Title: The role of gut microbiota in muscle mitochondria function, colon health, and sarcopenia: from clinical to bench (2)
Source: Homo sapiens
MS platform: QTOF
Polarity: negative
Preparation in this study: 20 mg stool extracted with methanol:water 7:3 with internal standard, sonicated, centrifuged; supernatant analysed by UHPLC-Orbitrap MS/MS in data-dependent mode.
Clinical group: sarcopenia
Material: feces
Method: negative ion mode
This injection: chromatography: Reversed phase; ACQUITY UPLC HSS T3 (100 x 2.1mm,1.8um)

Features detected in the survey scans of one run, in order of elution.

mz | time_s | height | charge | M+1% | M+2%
114.948 | 521 | 2.9e2 | - | - | -
160.936 | 522 | 3.8e2 | - | - | -
456.258 | 523 | 1.1e3 | - | - | -
429.240 | 523 | 7.8e2 | - | - | -
255.196 | 523 | 5.0e2 | - | - | -
379.248 | 523 | 3.8e2 | - | - | -
430.242 | 523 | 3.7e2 | - | - | -
431.239 | 523 | 2.9e2 | - | - | -
373.273 | 524 | 3.3e2 | - | - | -
102.924 | 524 | 3.2e2 | - | - | -
257.819 | 524 | 2.6e2 | - | - | -
192.958 | 525 | 4.0e2 | - | - | -
101.925 | 526 | 3.6e2 | - | - | -
204.970 | 526 | 3.3e2 | - | - | -
500.912 | 526 | 2.7e2 | - | - | -
311.222 | 526 | 3.8e2 | - | - | -
198.907 | 526 | 2.9e2 | - | - | -
201.025 | 527 | 6.4e2 | - | - | -
530.299 | 527 | 2.8e2 | - | - | -
557.319 | 527 | 6.0e2 | - | - | -
307.203 | 527 | 5.2e2 | - | - | -
554.344 | 527 | 5.0e2 | - | - | -
245.895 | 528 | 1.1e3 | - | - | -
197.906 | 528 | 7.0e2 | - | - | -
437.327 | 528 | 4.3e2 | - | - | -
467.245 | 528 | 2.8e2 | - | - | -
983.989 | 528 | 3.5e2 | - | - | -
219.845 | 528 | 2.6e2 | - | - | -
478.293 | 529 | 3.8e2 | - | - | -
138.019 | 529 | 3.5e2 | - | - | -
538.327 | 529 | 3.1e2 | - | - | -
390.248 | 529 | 2.8e2 | - | - | -
479.336 | 530 | 4.6e2 | - | - | -
195.933 | 530 | 3.6e2 | - | - | -
225.926 | 531 | 8.8e2 | - | - | -
537.323 | 531 | 8.7e2 | - | - | -
197.190 | 531 | 4.2e2 | - | - | -
472.253 | 531 | 5.5e2 | - | - | -
211.946 | 531 | 3.4e2 | - | - | -
285.243 | 532 | 3.7e2 | - | - | -
141.016 | 532 | 1.0e3 | - | - | -
210.949 | 532 | 3.8e2 | - | - | -
119.947 | 532 | 3.2e2 | - | - | -
146.966 | 533 | 1.3e3 | - | - | -
313.238 | 533 | 5.6e2 | - | - | -
295.228 | 533 | 1.1e3 | - | - | -
204.970 | 533 | 2.7e2 | - | - | -
143.991 | 534 | 2.9e2 | - | - | -
449.326 | 535 | 3.7e2 | - | - | -
170.887 | 536 | 3.1e2 | - | - | -
219.845 | 536 | 3.0e2 | - | - | -
212.911 | 537 | 2.8e2 | - | - | -
198.906 | 537 | 2.6e2 | - | - | -
102.923 | 538 | 2.9e2 | - | - | -
185.154 | 539 | 9.0e2 | - | - | -
578.217 | 539 | 5.1e2 | - | - | -
563.269 | 539 | 3.0e2 | - | - | -
770.862 | 539 | 3.0e2 | - | - | -
523.307 | 539 | 2.5e2 | - | - | -
241.793 | 540 | 4.6e2 | - | - | -
101.925 | 540 | 3.4e2 | - | - | -
364.938 | 541 | 4.5e2 | - | - | -
535.307 | 541 | 3.3e2 | - | - | -
536.207 | 542 | 5.0e2 | - | - | -
521.259 | 543 | 3.8e2 | - | - | -
395.278 | 543 | 3.8e2 | - | - | -
119.948 | 544 | 2.6e2 | - | - | -
466.293 | 546 | 9.2e2 | - | - | -
471.346 | 546 | 5.7e2 | - | - | -
194.989 | 547 | 2.6e2 | - | - | -
411.265 | 547 | 3.0e2 | - | - | -
770.861 | 548 | 3.1e2 | - | - | -
523.307 | 548 | 2.8e2 | - | - | -
82.954 | 549 | 4.1e2 | - | - | -
204.970 | 549 | 3.4e2 | - | - | -
479.336 | 549 | 3.4e2 | - | - | -
160.936 | 549 | 3.4e2 | - | - | -
241.793 | 550 | 3.5e2 | - | - | -
455.300 | 550 | 4.3e2 | - | - | -
213.186 | 552 | 8.8e2 | - | - | -
138.019 | 553 | 3.1e2 | - | - | -
297.242 | 554 | 1.2e3 | - | - | -
466.293 | 554 | 9.0e2 | - | - | -
612.893 | 554 | 3.0e2 | - | - | -
983.988 | 554 | 2.8e2 | - | - | -
416.263 | 555 | 3.9e2 | - | - | -
119.948 | 555 | 2.8e2 | - | - | -
323.258 | 555 | 6.2e2 | - | - | -
313.238 | 556 | 1.1e3 | - | - | -
284.931 | 556 | 4.1e2 | - | - | -
435.310 | 556 | 9.4e2 | - | - | -
773.566 | 556 | 7.7e2 | - | - | -
433.248 | 556 | 5.8e2 | - | - | -
471.277 | 556 | 4.7e2 | - | - | -
460.267 | 557 | 1.3e3 | 1 | 31 | -
560.191 | 557 | 5.7e2 | - | - | -
234.819 | 557 | 4.3e2 | - | - | -
138.890 | 557 | 4.1e2 | - | - | -
160.936 | 557 | 3.2e2 | - | - | -
82.954 | 557 | 2.9e2 | - | - | -
457.291 | 558 | 7.2e2 | - | - | -
101.925 | 558 | 4.2e2 | - | - | -
507.367 | 559 | 4.0e2 | - | - | -
201.801 | 561 | 2.7e2 | - | - | -
568.359 | 561 | 9.4e2 | - | - | -
626.274 | 561 | 5.3e2 | - | - | -
544.315 | 561 | 4.9e2 | - | - | -
494.323 | 561 | 2.4e2 | - | - | -
571.334 | 562 | 8.8e2 | 1 | 36 | -
201.025 | 562 | 3.7e2 | - | - | -
245.895 | 562 | 5.0e2 | - | - | -
269.211 | 563 | 8.3e2 | - | - | -
119.947 | 563 | 3.7e2 | - | - | -
160.936 | 563 | 2.8e2 | - | - | -
453.284 | 563 | 8.2e2 | - | - | -
143.991 | 563 | 2.6e2 | - | - | -
429.240 | 564 | 9.9e2 | - | - | -
431.238 | 564 | 3.9e2 | - | - | -
351.253 | 567 | 9.1e2 | - | - | -
213.186 | 568 | 1.2e3 | - | - | -
479.336 | 569 | 4.2e2 | - | - | -
786.839 | 570 | 2.8e2 | - | - | -
101.002 | 571 | 4.8e2 | - | - | -
194.989 | 571 | 3.2e2 | - | - | -
455.240 | 572 | 3.5e2 | - | - | -
333.279 | 573 | 2.7e2 | - | - | -
281.172 | 574 | 6.5e2 | - | - | -
279.232 | 574 | 3.2e2 | - | - | -
197.962 | 575 | 5.6e2 | - | - | -
371.279 | 575 | 3.9e2 | - | - | -
363.230 | 577 | 9.0e2 | - | - | -
369.263 | 578 | 4.8e2 | - | - | -
347.279 | 578 | 6.7e2 | - | - | -
983.989 | 578 | 3.1e2 | - | - | -
345.218 | 578 | 3.0e2 | - | - | -
537.322 | 579 | 5.7e2 | - | - | -
201.906 | 579 | 5.2e2 | - | - | -
295.227 | 580 | 1.0e3 | - | - | -
227.201 | 580 | 4.2e2 | - | - | -
295.264 | 581 | 4.5e2 | - | - | -
253.794 | 581 | 4.1e2 | - | - | -
321.242 | 582 | 3.7e2 | - | - | -
457.292 | 583 | 4.4e2 | - | - | -
973.416 | 584 | 5.9e2 | 1 | 52 | -
463.181 | 584 | 5.2e2 | - | - | -
101.925 | 584 | 4.4e2 | - | - | -
515.206 | 585 | 5.4e2 | - | - | -
199.851 | 585 | 4.8e2 | - | - | -
455.240 | 585 | 3.7e2 | - | - | -
162.914 | 585 | 5.1e2 | - | - | -
216.879 | 585 | 3.4e2 | - | - | -
433.247 | 586 | 6.1e2 | - | - | -
212.910 | 586 | 5.2e2 | - | - | -
461.269 | 586 | 4.5e2 | - | - | -
82.954 | 586 | 3.4e2 | - | - | -
479.336 | 586 | 2.4e2 | - | - | -
295.263 | 589 | 4.9e2 | - | - | -
980.011 | 589 | 3.6e2 | - | - | -
381.261 | 590 | 9.5e2 | - | - | -
500.912 | 590 | 3.6e2 | - | - | -
435.232 | 590 | 3.3e2 | - | - | -
249.963 | 590 | 3.0e2 | - | - | -
462.095 | 590 | 2.9e2 | - | - | -
357.216 | 591 | 7.3e2 | - | - | -
480.307 | 591 | 3.3e2 | - | - | -
397.295 | 591 | 3.2e2 | - | - | -
621.505 | 591 | 7.9e2 | - | - | -
399.183 | 591 | 6.6e2 | - | - | -
439.176 | 591 | 4.7e2 | - | - | -
103.977 | 593 | 8.1e2 | - | - | -
236.816 | 595 | 4.1e2 | - | - | -
138.890 | 595 | 5.1e2 | - | - | -
458.251 | 595 | 4.9e2 | - | - | -
279.195 | 595 | 4.6e2 | - | - | -
747.554 | 596 | 1.1e3 | 1 | 58 | -
701.532 | 596 | 7.2e2 | 1 | 42 | -
473.198 | 596 | 6.2e2 | - | - | -
455.276 | 596 | 4.1e2 | - | - | -
153.868 | 598 | 1.1e3 | - | - | -
397.294 | 598 | 6.0e2 | - | - | -
201.906 | 598 | 5.2e2 | - | - | -
155.865 | 599 | 7.8e2 | - | - | -
253.793 | 599 | 6.6e2 | - | - | -
255.791 | 599 | 5.1e2 | - | - | -
227.201 | 599 | 5.4e2 | - | - | -
141.016 | 600 | 4.1e2 | - | - | -
199.850 | 600 | 3.3e2 | - | - | -
174.967 | 601 | 3.1e2 | - | - | -
101.002 | 601 | 2.7e2 | - | - | -
265.147 | 602 | 6.2e2 | - | - | -
405.296 | 602 | 2.7e2 | - | - | -
297.152 | 603 | 4.8e2 | - | - | -
351.248 | 604 | 7.0e2 | - | - | -
433.331 | 604 | 6.3e2 | - | - | -
469.307 | 604 | 3.2e2 | - | - | -
236.816 | 605 | 2.4e2 | - | - | -
382.219 | 605 | 5.6e2 | - | - | -
335.219 | 606 | 5.2e2 | - | - | -
379.245 | 606 | 5.7e2 | - | - | -
138.891 | 606 | 4.1e2 | - | - | -
213.186 | 607 | 8.8e2 | - | - | -
439.245 | 608 | 3.6e2 | - | - | -
347.235 | 609 | 3.8e2 | - | - | -
612.893 | 609 | 3.5e2 | - | - | -
371.278 | 609 | 5.3e2 | - | - | -
236.815 | 609 | 3.1e2 | - | - | -
271.226 | 609 | 1.3e3 | - | - | -
786.839 | 611 | 2.4e2 | - | - | -
980.011 | 611 | 2.8e2 | - | - | -
255.791 | 612 | 3.0e2 | - | - | -
199.850 | 612 | 3.9e2 | - | - | -
251.200 | 613 | 3.3e2 | - | - | -
249.963 | 613 | 3.2e2 | - | - | -
297.152 | 614 | 3.5e2 | - | - | -
371.277 | 615 | 3.2e2 | - | - | -
101.925 | 616 | 4.0e2 | - | - | -
439.214 | 617 | 5.1e2 | - | - | -
339.289 | 617 | 3.6e2 | - | - | -
114.990 | 617 | 2.8e2 | - | - | -
249.962 | 619 | 3.0e2 | - | - | -
481.298 | 619 | 2.5e2 | - | - | -
349.251 | 619 | 4.8e2 | - | - | -
373.294 | 620 | 6.4e2 | - | - | -
413.290 | 621 | 1.1e3 | 1 | 28 | -
155.865 | 621 | 4.1e2 | - | - | -
253.793 | 622 | 4.4e2 | - | - | -
439.244 | 622 | 3.7e2 | - | - | -
255.791 | 622 | 2.6e2 | - | - | -
768.861 | 623 | 4.5e2 | - | - | -
391.243 | 623 | 3.9e2 | - | - | -
389.245 | 623 | 9.6e2 | - | - | -
403.284 | 623 | 4.9e2 | - | - | -
236.816 | 624 | 3.2e2 | - | - | -
249.962 | 626 | 4.1e2 | - | - | -
612.893 | 626 | 3.6e2 | - | - | -
469.256 | 627 | 3.8e2 | - | - | -
277.253 | 627 | 6.5e2 | - | - | -
537.122 | 627 | 5.4e2 | - | - | -
319.263 | 628 | 3.6e2 | - | - | -
621.543 | 628 | 3.5e2 | - | - | -
162.914 | 628 | 3.3e2 | - | - | -
174.967 | 629 | 2.9e2 | - | - | -
227.201 | 631 | 1.2e3 | - | - | -
103.977 | 631 | 4.9e2 | - | - | -
197.962 | 631 | 2.8e2 | - | - | -
255.791 | 632 | 4.0e2 | - | - | -
199.850 | 632 | 3.6e2 | - | - | -
253.793 | 633 | 5.3e2 | - | - | -
347.235 | 635 | 6.3e2 | - | - | -
955.967 | 637 | 3.3e2 | - | - | -
255.790 | 637 | 3.2e2 | - | - | -
113.926 | 637 | 2.7e2 | - | - | -
155.865 | 638 | 4.2e2 | - | - | -
248.904 | 638 | 3.8e2 | - | - | -
199.804 | 639 | 3.0e2 | - | - | -
599.365 | 643 | 7.5e2 | - | - | -
174.967 | 643 | 2.9e2 | - | - | -
983.989 | 644 | 3.6e2 | - | - | -
654.305 | 644 | 3.0e2 | - | - | -
311.168 | 648 | 1.0e3 | - | - | -
375.310 | 650 | 4.8e2 | - | - | -
160.938 | 650 | 3.1e2 | - | - | -
415.214 | 650 | 4.8e2 | - | - | -
101.925 | 651 | 4.1e2 | - | - | -
377.268 | 651 | 4.6e2 | - | - | -
199.850 | 653 | 4.0e2 | - | - | -
155.865 | 654 | 4.3e2 | - | - | -
253.794 | 655 | 3.5e2 | - | - | -
241.217 | 658 | 1.1e3 | - | - | -
174.967 | 659 | 3.2e2 | - | - | -
612.893 | 660 | 4.3e2 | - | - | -
364.938 | 660 | 6.6e2 | - | - | -
482.301 | 660 | 3.1e2 | - | - | -
365.245 | 662 | 8.5e2 | - | - | -
258.864 | 662 | 5.8e2 | - | - | -
377.281 | 662 | 4.0e2 | - | - | -
112.930 | 662 | 2.7e2 | - | - | -
379.158 | 663 | 5.9e2 | - | - | -
417.276 | 665 | 7.8e2 | - | - | -
162.914 | 666 | 6.6e2 | - | - | -
159.919 | 666 | 4.8e2 | - | - | -
112.935 | 666 | 4.1e2 | - | - | -
60.988 | 667 | 5.6e2 | - | - | -
113.926 | 667 | 5.1e2 | - | - | -
529.866 | 668 | 5.9e2 | - | - | -
180.842 | 668 | 3.5e2 | - | - | -
156.944 | 669 | 1.2e3 | - | - | -
84.939 | 669 | 6.5e2 | - | - | -
101.925 | 669 | 4.4e2 | - | - | -
340.866 | 669 | 4.2e2 | - | - | -
339.199 | 669 | 3.9e2 | - | - | -
481.297 | 669 | 9.0e2 | - | - | -
97.931 | 669 | 7.9e2 | - | - | -
579.133 | 669 | 7.7e2 | 1 | 41 | -
115.949 | 669 | 4.1e2 | - | - | -
178.843 | 669 | 3.6e2 | - | - | -
375.265 | 669 | 3.3e2 | - | - | -
243.899 | 669 | 3.0e2 | - | - | -
325.183 | 670 | 1.1e3 | - | - | -
236.816 | 672 | 4.6e2 | - | - | -
174.967 | 672 | 3.4e2 | - | - | -
235.820 | 672 | 2.4e2 | - | - | -
469.911 | 674 | 3.3e2 | - | - | -
155.865 | 674 | 3.2e2 | - | - | -
153.868 | 674 | 4.4e2 | - | - | -
983.990 | 675 | 3.9e2 | - | - | -
146.966 | 675 | 2.9e2 | - | - | -
249.963 | 677 | 4.3e2 | - | - | -
114.990 | 683 | 3.3e2 | - | - | -
79.958 | 683 | 3.0e2 | - | - | -
465.302 | 684 | 1.2e3 | - | - | -
339.199 | 684 | 5.7e2 | - | - | -
500.912 | 684 | 4.5e2 | - | - | -
466.305 | 686 | 3.7e2 | - | - | -
363.941 | 686 | 9.4e2 | - | - | -
770.861 | 686 | 4.2e2 | - | - | -
786.838 | 687 | 3.5e2 | - | - | -
174.966 | 690 | 4.6e2 | - | - | -
514.891 | 691 | 1.1e3 | - | - | -
469.911 | 691 | 2.6e2 | - | - | -
79.958 | 692 | 2.8e2 | - | - | -
258.863 | 693 | 4.5e2 | - | - | -
299.906 | 693 | 2.9e2 | - | - | -
138.890 | 693 | 4.4e2 | - | - | -
113.926 | 693 | 3.7e2 | - | - | -
355.157 | 694 | 1.2e3 | - | - | -
520.908 | 694 | 8.9e2 | - | - | -
159.920 | 694 | 3.8e2 | - | - | -
243.916 | 694 | 3.7e2 | - | - | -
216.853 | 694 | 3.5e2 | - | - | -
110.984 | 695 | 9.2e2 | - | - | -
146.966 | 697 | 3.3e2 | - | - | -
393.276 | 698 | 4.8e2 | - | - | -
249.962 | 699 | 4.3e2 | - | - | -
268.953 | 700 | 8.8e2 | - | - | -
634.888 | 700 | 6.0e2 | - | - | -
499.915 | 700 | 5.9e2 | - | - | -
79.958 | 701 | 2.9e2 | - | - | -
174.967 | 701 | 3.7e2 | - | - | -
97.932 | 702 | 5.3e2 | - | - | -
317.224 | 702 | 4.4e2 | - | - | -
216.853 | 703 | 1.2e3 | - | - | -
118.927 | 703 | 1.0e3 | - | - | -
379.178 | 703 | 1.0e3 | - | - | -
466.305 | 703 | 3.6e2 | - | - | -
217.854 | 703 | 3.2e2 | - | - | -
156.944 | 703 | 8.5e2 | - | - | -
284.931 | 703 | 6.4e2 | - | - | -
340.866 | 703 | 5.0e2 | - | - | -
258.864 | 703 | 4.2e2 | - | - | -
339.199 | 703 | 3.8e2 | - | - | -
101.925 | 704 | 4.3e2 | - | - | -
234.819 | 707 | 4.2e2 | - | - | -
162.914 | 709 | 3.7e2 | - | - | -
393.276 | 712 | 3.6e2 | - | - | -
1036.991 | 714 | 6.7e2 | - | - | -
768.861 | 714 | 4.0e2 | - | - | -
204.970 | 715 | 6.1e2 | - | - | -
190.944 | 716 | 4.0e2 | - | - | -
786.839 | 717 | 3.1e2 | - | - | -
955.970 | 717 | 2.3e2 | - | - | -
650.865 | 718 | 5.7e2 | - | - | -
174.967 | 718 | 3.2e2 | - | - | -
269.248 | 719 | 8.8e2 | - | - | -
226.978 | 719 | 7.6e2 | - | - | -
469.912 | 721 | 3.2e2 | - | - | -
983.989 | 721 | 2.7e2 | - | - | -
114.990 | 723 | 3.6e2 | - | - | -
955.965 | 723 | 3.2e2 | - | - | -
84.939 | 724 | 3.7e2 | - | - | -
339.201 | 724 | 2.9e2 | - | - | -
197.962 | 724 | 1.2e3 | - | - | -
103.977 | 724 | 9.6e2 | - | - | -
201.905 | 724 | 7.9e2 | - | - | -
119.947 | 724 | 6.8e2 | - | - | -
97.932 | 724 | 4.2e2 | - | - | -
156.944 | 725 | 7.6e2 | - | - | -
366.225 | 725 | 7.3e2 | - | - | -
485.280 | 725 | 5.4e2 | - | - | -
79.958 | 725 | 5.1e2 | - | - | -
118.969 | 725 | 3.8e2 | - | - | -
527.256 | 726 | 1.1e3 | - | - | -
509.286 | 726 | 6.7e2 | - | - | -
467.276 | 726 | 1.0e3 | - | - | -
337.235 | 726 | 4.8e2 | - | - | -
255.232 | 727 | 8.6e2 | - | - | -
269.248 | 727 | 8.0e2 | - | - | -
381.008 | 727 | 1.2e3 | - | - | -
463.010 | 727 | 7.0e2 | - | - | -
86.929 | 728 | 7.6e2 | - | - | -
466.305 | 728 | 3.2e2 | - | - | -
201.957 | 728 | 7.2e2 | - | - | -
538.995 | 728 | 5.8e2 | - | - | -
346.011 | 729 | 1.0e3 | - | - | -
599.005 | 729 | 8.7e2 | - | - | -
397.007 | 729 | 7.8e2 | - | - | -
439.236 | 729 | 7.2e2 | - | - | -
674.989 | 729 | 1.3e3 | - | - | -
756.992 | 729 | 7.8e2 | - | - | -
618.975 | 729 | 4.1e2 | - | - | -
